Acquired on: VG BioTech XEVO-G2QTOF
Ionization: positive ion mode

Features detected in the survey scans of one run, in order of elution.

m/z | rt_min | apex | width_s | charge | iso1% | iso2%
649.224 | 4.90 | 1.2e2 | 3 | - | - | -
112.017 | 4.90 | 4.0e2 | 7 | - | - | -
537.249 | 4.90 | 1.4e2 | 1 | - | - | -
182.962 | 4.90 | 1.2e2 | 3 | - | - | -
110.021 | 4.91 | 2.9e2 | 4 | - | - | -
195.136 | 4.91 | 2.0e2 | 2 | - | - | -
811.340 | 4.91 | 1.9e2 | 3 | - | - | -
608.289 | 4.91 | 1.8e2 | 1 | - | - | -
505.206 | 4.91 | 4.0e2 | 4 | - | - | -
497.172 | 4.91 | 2.7e2 | 2 | - | - | -
182.980 | 4.91 | 1.7e2 | 2 | - | - | -
794.351 | 4.91 | 1.4e2 | 2 | - | - | -
428.201 | 4.92 | 2.9e2 | 3 | 1 | 38 | -
171.991 | 4.92 | 1.7e2 | 9 | - | - | -
433.113 | 4.92 | 1.6e2 | 1 | - | - | -
139.988 | 4.92 | 2.2e2 | 1 | - | - | -
624.257 | 4.92 | 2.1e2 | 2 | - | - | -
157.163 | 4.92 | 2.0e2 | 1 | - | - | -
188.958 | 4.92 | 1.4e2 | 4 | - | - | -
225.148 | 4.92 | 1.3e2 | 2 | - | - | -
111.984 | 4.92 | 1.3e2 | 8 | - | - | -
547.211 | 4.92 | 1.2e2 | 2 | - | - | -
327.228 | 4.93 | 3.4e2 | 3 | - | - | -
485.276 | 4.93 | 2.4e2 | 3 | - | - | -
811.353 | 4.93 | 2.0e2 | 2 | - | - | -
127.037 | 4.93 | 1.6e2 | 1 | - | - | -
197.119 | 4.93 | 1.5e2 | 2 | - | - | -
459.306 | 4.93 | 2.7e2 | 3 | - | - | -
173.153 | 4.93 | 2.2e2 | 4 | - | - | -
211.134 | 4.93 | 1.9e2 | 3 | - | - | -
155.108 | 4.93 | 1.5e2 | 1 | - | - | -
839.339 | 4.93 | 1.4e2 | 1 | - | - | -
460.222 | 4.93 | 2.8e2 | 1 | - | - | -
607.146 | 4.93 | 2.2e2 | 2 | - | - | -
549.222 | 4.93 | 1.9e2 | 1 | - | - | -
153.126 | 4.93 | 1.8e2 | 1 | - | - | -
130.051 | 4.93 | 1.6e2 | 5 | - | - | -
191.136 | 4.93 | 1.6e2 | 1 | - | - | -
191.143 | 4.94 | 2.8e2 | 2 | - | - | -
130.963 | 4.94 | 2.8e2 | 4 | - | - | -
509.180 | 4.94 | 2.5e2 | 4 | - | - | -
308.092 | 4.94 | 1.8e2 | 1 | - | - | -
199.134 | 4.94 | 1.3e2 | 1 | - | - | -
102.012 | 4.94 | 1.2e2 | 1 | - | - | -
154.990 | 4.94 | 2.3e2 | 2 | - | - | -
163.038 | 4.94 | 1.8e2 | 4 | - | - | -
147.929 | 4.94 | 1.7e2 | 2 | - | - | -
507.219 | 4.94 | 1.6e2 | 2 | - | - | -
149.930 | 4.94 | 1.7e2 | 1 | - | - | -
442.303 | 4.95 | 2.2e2 | 3 | - | - | -
186.958 | 4.95 | 2.7e2 | 5 | - | - | -
184.983 | 4.96 | 1.7e2 | 6 | - | - | -
527.190 | 4.96 | 1.3e2 | 1 | - | - | -
378.664 | 4.96 | 2.0e2 | 5 | - | - | -
202.948 | 4.96 | 1.3e2 | 5 | - | - | -
636.298 | 4.96 | 3.9e2 | 2 | - | - | -
185.117 | 4.96 | 1.2e2 | 2 | - | - | -
636.308 | 4.97 | 2.8e2 | 4 | 1 | 60 | -
425.274 | 4.97 | 2.5e2 | 4 | - | - | -
792.342 | 4.97 | 1.5e2 | 5 | - | - | -
299.232 | 4.97 | 1.4e2 | 3 | - | - | -
365.142 | 4.97 | 3.9e2 | 5 | - | - | -
345.241 | 4.97 | 3.0e2 | 7 | - | - | -
576.295 | 4.97 | 2.9e2 | 2 | - | - | -
792.326 | 4.97 | 2.3e2 | 5 | - | - | -
794.368 | 4.97 | 1.7e2 | 5 | - | - | -
794.347 | 4.97 | 1.5e2 | 5 | - | - | -
148.060 | 4.97 | 1.5e2 | 2 | - | - | -
379.162 | 4.97 | 1.4e2 | 4 | - | - | -
576.307 | 4.98 | 3.6e2 | 5 | - | - | -
439.192 | 4.98 | 3.0e2 | 4 | 1 | 44 | -
553.236 | 4.98 | 2.6e2 | 4 | - | - | -
187.062 | 4.98 | 2.2e2 | 4 | - | - | -
825.430 | 4.98 | 2.0e2 | 4 | - | - | -
552.223 | 4.98 | 1.4e2 | 4 | - | - | -
139.114 | 4.98 | 1.3e2 | 6 | - | - | -
205.067 | 4.98 | 1.3e2 | 4 | - | - | -
459.310 | 4.99 | 3.8e2 | 4 | - | - | -
420.181 | 4.99 | 3.0e2 | 4 | - | - | -
405.281 | 4.99 | 2.5e2 | 4 | - | - | -
130.964 | 4.99 | 2.5e2 | 4 | - | - | -
551.247 | 4.99 | 2.4e2 | 4 | - | - | -
627.285 | 4.99 | 2.0e2 | 4 | - | - | -
826.431 | 4.99 | 1.7e2 | 3 | - | - | -
453.269 | 4.99 | 1.7e2 | 4 | - | - | -
294.630 | 4.99 | 1.5e2 | 4 | - | - | -
531.216 | 4.99 | 1.2e2 | 5 | - | - | -
437.267 | 5.02 | 1.5e2 | 3 | - | - | -
553.245 | 5.03 | 3.2e2 | 1 | - | - | -
676.346 | 5.03 | 1.6e2 | 3 | - | - | -
455.288 | 5.03 | 1.5e2 | 4 | - | - | -
455.270 | 5.03 | 1.4e2 | 5 | - | - | -
169.122 | 5.03 | 1.4e2 | 8 | - | - | -
127.042 | 5.03 | 1.4e2 | 4 | - | - | -
125.060 | 5.03 | 1.2e2 | 5 | - | - | -
409.274 | 5.03 | 1.8e2 | 2 | - | - | -
509.183 | 5.03 | 3.9e2 | 4 | - | - | -
186.955 | 5.04 | 2.9e2 | 5 | - | - | -
153.126 | 5.04 | 1.8e2 | 5 | - | - | -
535.246 | 5.04 | 3.9e2 | 1 | 1 | 47 | -
